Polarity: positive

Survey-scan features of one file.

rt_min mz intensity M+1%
1.82 278.574 1.0e1 -
1.83 150.066 8.1e0 -
1.84 143.964 1.5e1 -
1.84 245.080 7.1e0 -
1.84 229.161 3.7e1 -
1.84 420.179 1.7e1 -
1.84 348.078 1.6e1 -
1.86 205.119 1.5e1 -
1.86 114.971 8.1e0 -
1.87 119.054 3.0e1 -
1.87 538.141 2.7e1 -
1.87 319.988 1.2e1 -
1.87 102.097 9.1e0 -
1.88 119.050 4.5e1 -
1.88 130.051 4.4e1 -
1.88 189.959 3.7e1 -
1.88 615.158 3.4e1 -
1.88 830.293 9.1e0 -
1.89 666.070 5.0e1 -
1.89 219.138 4.1e1 -
1.89 241.156 4.0e1 -
1.89 538.129 3.5e1 -
1.89 152.056 2.8e1 -
1.89 409.093 2.3e1 -
1.89 535.180 1.3e1 -
1.89 241.160 3.8e1 -
1.89 213.982 3.4e1 -
1.89 217.960 3.0e1 -
1.90 189.123 1.7e1 -
1.90 232.131 6.2e0 -
1.91 247.140 2.7e1 -
1.92 113.966 3.5e1 -
1.92 130.971 3.0e1 -
1.92 142.053 1.1e1 -
1.92 188.054 1.0e1 -
1.93 159.029 5.3e0 -
1.95 203.016 6.5e0 -
1.96 133.108 4.3e1 -
2.00 229.160 3.3e1 -
2.00 186.957 2.1e1 -
2.00 128.955 3.8e1 -
2.00 111.019 1.1e1 -
2.00 201.130 6.1e0 -
2.02 158.002 1.1e1 -
2.03 130.974 2.8e1 -
2.03 288.207 2.1e1 -
2.04 116.073 2.4e1 -
2.05 193.130 1.5e1 -
2.09 113.965 4.4e1 -
2.09 112.961 8.1e0 -
2.10 156.972 7.1e0 -
2.11 261.148 3.4e1 -
2.11 115.964 9.1e0 -
2.11 201.123 7.1e0 -
2.11 130.046 7.1e0 -
2.12 184.062 3.1e1 -
2.12 120.081 6.9e0 -
2.12 318.163 6.1e0 -
2.13 268.110 2.6e1 -
2.13 127.041 5.4e0 -
2.14 117.938 1.3e1 -
2.14 306.047 9.8e0 -
2.14 154.998 9.7e0 -
2.14 100.509 7.1e0 -
2.15 114.973 1.6e1 -
2.15 260.076 1.2e1 -
2.16 307.072 1.4e1 -
2.16 348.060 6.6e0 -
2.16 110.015 6.1e0 -
2.16 369.075 6.1e0 -
2.17 284.155 9.1e0 -
2.17 115.967 7.8e0 -
2.18 481.112 4.2e1 -
2.18 166.082 9.1e0 -
2.18 270.143 6.3e0 -
2.18 143.954 6.1e0 -
2.19 128.954 4.4e1 -
2.19 203.085 2.9e1 -
2.20 258.884 5.1e0 -
2.21 186.958 2.6e1 -
2.21 569.147 1.0e1 -
2.21 111.987 9.1e0 -
2.22 143.960 1.2e1 -
2.22 202.961 6.1e0 -
2.23 332.020 6.1e0 -
2.24 269.118 2.9e1 -
2.24 164.081 5.9e0 -
2.25 137.057 9.1e0 -
2.25 110.021 7.1e0 -
2.25 117.932 6.1e0 -
2.26 491.190 1.2e1 -
2.26 145.931 9.4e0 -
2.26 121.030 9.1e0 -
2.27 177.105 7.1e0 -
2.27 114.975 1.2e1 -
2.27 130.050 7.1e0 -
2.28 111.022 1.6e1 -
2.30 112.970 9.6e0 -
2.30 117.940 8.1e0 -
2.31 303.152 1.4e1 -
2.31 140.050 1.2e1 -
2.32 286.144 3.3e1 -
2.33 115.967 8.1e0 -
2.33 143.964 1.5e1 -
2.33 102.093 1.1e1 -
2.33 130.055 5.1e0 -
2.34 143.120 5.3e0 -
2.35 268.099 5.1e0 -
2.36 374.106 2.6e1 -
2.36 109.029 7.1e0 -
2.37 128.954 4.7e1 -
2.37 314.185 1.5e1 -
2.38 459.209 2.1e1 -
2.38 111.986 7.2e0 -
2.39 208.947 6.1e0 -
2.41 130.971 4.8e1 -
2.41 321.099 4.6e1 -
2.41 179.054 3.0e1 -
2.41 111.991 1.0e1 -
2.42 121.090 1.7e1 -
2.42 202.954 1.0e1 -
2.42 158.008 9.5e0 -
2.42 130.044 6.1e0 -
2.43 130.969 4.9e1 -
2.43 186.959 2.6e1 -
2.43 143.959 1.1e1 -
2.44 113.967 5.1e1 -
2.45 117.935 8.1e0 -
2.47 338.098 1.7e1 -
2.47 375.196 1.2e1 -
2.49 159.968 8.1e0 -
2.50 112.018 8.1e0 -
2.50 143.122 6.1e0 -
2.51 111.989 1.2e1 -
2.55 103.057 4.2e1 -
2.55 107.049 2.1e1 -
2.56 745.379 2.4e1 -
2.60 338.103 3.0e1 -
2.60 434.164 4.9e1 -
2.60 344.082 2.7e1 -
2.60 143.122 6.1e0 -
2.61 344.182 9.1e0 -
2.61 201.016 6.0e0 -
2.62 110.021 6.1e0 -
2.62 169.982 6.1e0 -
2.64 308.098 4.7e1 -
2.64 317.182 2.4e1 -
2.64 145.935 1.3e1 -
2.64 137.031 9.3e0 -
2.64 115.974 9.1e0 -
2.65 195.124 1.8e1 -
2.65 180.087 6.1e0 -
2.66 390.200 1.3e1 -
2.66 186.960 2.2e1 -
2.66 227.104 2.0e1 -
2.66 157.140 1.2e1 -
2.66 139.038 8.1e0 -
2.67 433.204 2.4e1 -
2.69 100.509 9.1e0 -
2.71 405.169 2.1e1 -
2.71 233.157 1.5e1 -
2.71 202.115 2.8e1 -
2.71 102.095 1.0e1 -
2.72 114.971 1.0e1 -
2.73 115.969 8.1e0 -
2.74 241.877 8.1e0 -
2.76 246.150 2.9e1 -
2.76 171.034 1.6e1 -
2.77 116.067 6.1e0 -
2.78 143.116 1.3e1 -
2.79 219.056 1.3e1 -
2.79 202.960 6.1e0 -
2.80 115.965 1.1e1 -
2.80 142.965 1.1e1 -
2.80 110.019 1.0e1 -
2.80 117.937 9.1e0 -
2.80 100.507 6.1e0 -
2.80 389.193 5.1e0 -
2.81 182.971 1.1e1 -
2.81 102.014 9.1e0 -
2.82 111.980 1.1e1 -
2.82 236.940 7.1e0 -
2.82 382.207 5.1e0 -
2.82 145.933 1.6e1 -
2.83 462.218 1.0e1 -
2.84 447.221 1.0e1 -
2.84 130.011 8.1e0 -
2.86 132.105 2.6e1 -
2.86 140.957 8.1e0 -
2.86 140.997 6.0e0 -
2.87 182.985 9.1e0 -
2.87 408.711 6.1e0 -
2.88 156.972 9.1e0 -
2.88 816.430 7.7e0 -
2.88 102.017 6.1e0 -
2.89 102.092 1.5e1 -
2.89 344.184 1.1e1 -
2.93 243.137 4.2e1 -
2.95 417.240 1.3e1 -
2.96 186.960 4.1e1 -
